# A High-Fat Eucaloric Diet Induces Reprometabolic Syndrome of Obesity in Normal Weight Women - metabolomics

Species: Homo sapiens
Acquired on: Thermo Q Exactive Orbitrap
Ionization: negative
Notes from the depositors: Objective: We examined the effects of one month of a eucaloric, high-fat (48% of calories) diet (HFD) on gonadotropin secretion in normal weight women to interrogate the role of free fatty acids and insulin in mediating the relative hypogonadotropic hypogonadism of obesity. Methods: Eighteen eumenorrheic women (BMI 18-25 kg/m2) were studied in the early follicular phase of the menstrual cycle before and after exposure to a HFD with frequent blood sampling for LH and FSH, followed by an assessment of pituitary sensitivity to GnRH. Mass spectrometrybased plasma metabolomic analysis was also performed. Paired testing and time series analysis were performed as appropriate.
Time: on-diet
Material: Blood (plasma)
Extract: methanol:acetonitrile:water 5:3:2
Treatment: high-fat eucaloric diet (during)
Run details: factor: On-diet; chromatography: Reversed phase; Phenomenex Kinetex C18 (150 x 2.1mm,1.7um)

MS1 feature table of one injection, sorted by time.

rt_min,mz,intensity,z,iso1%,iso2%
0.07,115.002,1.3e4,-,-,-
0.07,88.987,1.1e5,-,-,-
0.07,124.002,1.1e4,-,-,-
0.09,172.949,9.7e3,-,-,-
0.12,276.879,9.1e3,-,-,-
0.13,93.008,4.0e4,-,-,-
0.15,88.987,1.2e5,-,-,-
0.15,115.002,1.6e4,-,-,-
0.15,124.003,9.1e3,-,-,-
0.16,172.964,1.4e4,-,-,-
0.16,116.914,1.3e4,-,-,-
0.16,116.940,1.0e4,-,-,-
0.16,150.001,1.0e4,-,-,-
0.20,88.987,1.1e5,-,-,-
0.20,210.931,1.2e4,-,-,-
0.20,200.910,9.2e3,-,-,-
0.20,188.887,8.8e3,-,-,-
0.21,370.869,9.3e3,-,-,-
0.21,311.902,9.2e3,-,-,-
0.22,93.008,3.6e4,-,-,-
0.22,143.034,1.0e4,-,-,-
0.22,131.034,1.0e4,-,-,-
0.22,139.943,9.7e3,-,-,-
0.22,253.866,8.9e3,-,-,-
0.25,72.992,1.4e5,-,-,-
0.25,115.002,1.7e4,-,-,-
0.26,88.987,1.2e5,-,-,-
0.26,185.081,8.7e3,-,-,-
0.27,157.920,9.0e3,-,-,-
0.32,199.919,1.0e4,-,-,-
0.36,116.931,3.7e4,-,-,-
0.38,72.992,1.6e5,-,-,-
0.38,88.987,1.2e5,-,-,-
0.38,93.008,4.0e4,-,-,-
0.38,143.034,1.0e4,-,-,-
0.38,109.014,9.9e3,-,-,-
0.38,160.917,9.8e3,-,-,-
0.38,124.998,9.6e3,-,-,-
0.38,104.952,9.1e3,-,-,-
0.38,96.027,8.9e3,-,-,-
0.39,83.026,1.0e4,-,-,-
0.39,127.997,8.9e3,-,-,-
0.40,145.051,1.5e4,-,-,-
0.41,172.965,1.1e4,-,-,-
0.41,138.018,8.9e3,-,-,-
0.41,195.052,8.5e3,-,-,-
0.41,116.924,3.5e4,-,-,-
0.41,115.002,1.5e4,-,-,-
0.41,176.894,1.1e4,-,-,-
0.42,142.995,8.9e3,-,-,-
0.45,196.905,1.4e4,-,-,-
0.45,88.987,1.0e5,-,-,-
0.45,93.008,3.7e4,-,-,-
0.45,145.051,1.3e4,-,-,-
0.47,216.853,2.0e5,-,-,-
0.48,368.985,2.9e5,-,-,-
0.48,369.983,1.6e5,-,-,-
0.48,370.980,1.3e5,-,-,-
0.48,718.993,8.6e4,-,-,-
0.48,716.991,8.2e4,-,-,-
0.48,87.001,3.8e4,-,-,-
0.48,693.015,2.0e5,-,-,-
0.48,380.999,1.7e5,-,-,-
0.48,522.008,1.5e5,2,91,-
0.48,303.003,1.1e5,-,-,-
0.48,317.991,7.8e4,-,-,-
0.49,304.001,2.2e5,-,-,-
0.49,687.027,1.9e5,2,60,-
0.49,175.495,1.3e5,-,-,-
0.49,686.027,1.2e5,-,-,-
0.49,86.751,1.1e5,-,-,-
0.49,299.009,1.0e5,-,-,-
0.49,362.998,7.4e4,-,-,-
0.49,290.006,5.6e4,-,-,-
0.49,143.959,5.3e4,-,-,-
0.49,420.010,4.7e4,-,-,-
0.49,313.996,4.1e4,-,-,-
0.49,681.035,1.0e5,-,-,-
0.49,176.495,3.3e4,-,-,-
0.50,339.015,2.4e5,2,42,-
0.50,677.542,1.2e5,-,-,-
0.50,694.004,8.4e4,-,-,-
0.50,88.039,7.5e4,-,-,-
0.50,257.009,5.8e4,-,-,-
0.50,75.227,4.0e4,-,-,-
0.50,364.994,3.9e4,-,-,-
0.50,842.559,2.9e4,-,-,-
0.50,174.955,3.2e5,-,-,-
0.50,188.971,2.7e5,-,-,-
0.50,327.015,2.2e5,-,-,-
0.50,356.993,2.1e5,-,-,-
0.50,354.994,2.0e5,-,-,-
0.50,678.541,1.3e5,1,41,-
0.50,100.039,1.2e5,-,-,-
0.50,172.008,1.2e5,-,-,-
0.50,833.073,8.5e4,-,-,-
0.50,430.955,6.9e4,-,-,-
0.50,721.068,6.7e4,-,-,-
0.50,316.993,6.6e4,-,-,-
0.50,283.026,6.3e4,-,-,-
0.50,143.959,6.3e4,-,-,-
0.50,330.989,5.5e4,-,-,-
0.50,177.992,3.5e4,-,-,-
0.51,114.055,3.2e5,-,-,-
0.51,157.097,3.2e5,-,-,-
0.51,260.011,3.1e5,-,-,-
0.51,245.078,2.9e5,-,-,-
0.51,412.983,2.7e5,-,-,-
0.51,680.040,2.5e5,-,-,-
0.51,82.258,2.4e5,-,-,-
0.51,158.105,2.4e5,-,-,-
0.51,187.072,2.3e5,-,-,-
0.51,123.543,2.3e5,-,-,-
0.51,446.965,2.1e5,-,-,-
0.51,72.771,2.0e5,-,-,-
0.51,505.033,1.9e5,2,39,-
0.51,169.977,1.9e5,-,-,-
0.51,361.020,1.7e5,-,-,-
0.51,337.021,1.7e5,-,-,-
0.51,387.035,1.7e5,-,-,-
0.51,272.065,1.7e5,-,-,-
0.51,299.020,1.7e5,-,-,-
0.51,158.045,1.7e5,-,-,-
0.51,88.039,1.6e5,-,-,-
0.51,263.010,1.5e5,-,-,-
0.51,194.927,1.5e5,-,-,-
0.51,273.073,1.5e5,-,-,-
0.51,202.095,1.4e5,-,-,-
0.51,171.000,1.4e5,-,-,-
0.51,73.231,1.4e5,-,-,-
0.51,951.159,1.4e5,-,-,-
0.51,183.992,1.3e5,-,-,-
0.51,311.020,1.3e5,-,-,-
0.51,324.003,1.2e5,-,-,-
0.51,391.009,1.2e5,-,-,-
0.51,256.001,1.2e5,-,-,-
0.51,97.958,1.1e5,-,-,-
0.51,583.174,1.1e5,-,-,-
0.51,663.062,1.1e5,-,-,-
0.51,345.026,1.1e5,-,-,-
0.51,969.131,1.0e5,-,-,-
0.51,212.959,9.5e4,-,-,-
0.51,670.052,9.4e4,-,-,-
0.51,649.046,9.4e4,-,-,-
0.51,140.002,9.3e4,-,-,-
0.51,125.986,9.3e4,-,-,-
0.51,682.035,9.2e4,1,57,-
0.51,271.025,9.2e4,-,-,-
0.51,178.942,8.6e4,-,-,-
0.51,714.988,8.4e4,-,-,-
0.51,176.992,7.1e4,-,-,-
0.51,150.066,7.1e4,-,-,-
0.51,101.047,7.1e4,-,-,-
0.51,75.228,7.0e4,-,-,-
0.51,69.015,6.2e4,-,-,-
0.51,211.987,6.0e4,-,-,-
0.51,157.021,6.0e4,-,-,-
0.51,87.250,5.3e4,-,-,-
0.51,171.077,5.1e4,-,-,-
0.51,212.026,4.2e4,-,-,-
0.51,402.954,2.7e5,-,-,-
0.51,330.095,1.8e5,-,-,-
0.51,164.926,1.6e5,-,-,-
0.51,757.042,1.5e5,-,-,-
0.51,98.963,9.0e4,-,-,-
0.51,166.923,6.1e4,-,-,-
0.52,672.063,2.9e5,1,29,35
0.52,351.013,2.2e5,-,-,-
0.52,378.019,2.0e5,-,-,-
0.52,775.016,1.3e5,1,45,50
0.52,453.895,6.8e4,-,-,-
0.52,430.989,6.4e4,-,-,-
0.52,217.083,4.7e4,-,-,-
0.52,729.979,4.3e4,-,-,-
0.52,117.018,2.0e5,-,-,-
0.52,247.094,1.9e5,-,-,-
0.52,111.007,1.9e5,-,-,-
0.52,100.998,1.7e5,-,-,-
0.52,231.062,1.5e5,-,-,-
0.52,207.014,1.5e5,-,-,-
0.52,420.927,1.5e5,-,-,-
0.52,154.898,1.3e5,-,-,-
0.52,404.951,1.1e5,-,-,-
0.52,194.936,1.0e5,-,-,-
0.52,206.860,9.1e4,-,-,-
0.52,323.001,8.0e4,-,-,-
0.52,727.982,7.6e4,-,-,-
0.52,710.010,7.5e4,-,-,-
0.53,365.005,3.1e5,-,-,-
0.53,208.867,3.0e5,-,-,-
0.53,141.066,2.9e5,-,-,-
0.53,111.019,2.2e5,-,-,-
0.53,160.024,1.8e5,-,-,-
0.53,173.056,1.8e5,-,-,-
0.53,342.988,1.8e5,-,-,-
0.53,170.832,1.8e5,-,-,-
0.53,340.001,1.6e5,-,-,-
0.53,168.835,1.2e5,-,-,-
0.53,131.001,9.9e4,-,-,-
0.53,172.829,9.8e4,-,-,-
